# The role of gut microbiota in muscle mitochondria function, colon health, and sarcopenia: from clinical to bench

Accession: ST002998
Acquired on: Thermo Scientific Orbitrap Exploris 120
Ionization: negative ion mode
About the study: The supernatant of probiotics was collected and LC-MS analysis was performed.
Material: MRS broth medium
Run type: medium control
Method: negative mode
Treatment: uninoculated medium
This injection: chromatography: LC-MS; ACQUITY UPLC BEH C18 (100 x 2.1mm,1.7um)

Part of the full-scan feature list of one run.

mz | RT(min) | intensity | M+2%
324.1 | 1.16 | 3.6e5 | -
419.2 | 1.16 | 2.5e5 | -
400.1 | 1.16 | 9.2e4 | -
171.1 | 1.16 | 8.2e4 | -
528.2 | 1.16 | 7.4e4 | -
369.1 | 1.17 | 1.9e6 | -
327.1 | 1.17 | 6.7e5 | -
499.3 | 1.17 | 1.8e5 | -
1042.5 | 1.17 | 1.2e5 | -
340.1 | 1.18 | 1.4e6 | -
352.1 | 1.18 | 1.3e6 | -
333.0 | 1.18 | 1.2e6 | -
99.0 | 1.18 | 8.3e5 | -
232.0 | 1.18 | 7.9e5 | -
343.1 | 1.18 | 6.5e5 | -
361.1 | 1.18 | 5.9e5 | -
326.1 | 1.18 | 4.9e5 | -
461.2 | 1.18 | 4.3e5 | -
313.1 | 1.18 | 3.0e5 | -
479.2 | 1.18 | 2.1e5 | -
553.2 | 1.18 | 1.4e5 | -
957.5 | 1.18 | 6.5e4 | -
331.1 | 1.20 | 1.5e6 | -
487.1 | 1.20 | 6.9e5 | -
262.1 | 1.20 | 6.8e5 | -
429.1 | 1.20 | 4.4e5 | -
396.1 | 1.20 | 3.7e5 | -
356.3 | 1.20 | 3.5e5 | -
448.1 | 1.20 | 2.3e5 | -
524.3 | 1.20 | 1.8e5 | -
554.2 | 1.20 | 1.4e5 | -
503.0 | 1.20 | 1.2e5 | -
465.1 | 1.20 | 1.0e5 | -
439.2 | 1.20 | 6.3e4 | -
284.1 | 1.21 | 5.3e5 | -
1041.5 | 1.21 | 1.7e5 | -
380.1 | 1.21 | 1.0e5 | -
417.2 | 1.21 | 6.1e4 | -
395.1 | 1.21 | 4.4e4 | -
411.1 | 1.22 | 5.8e5 | -
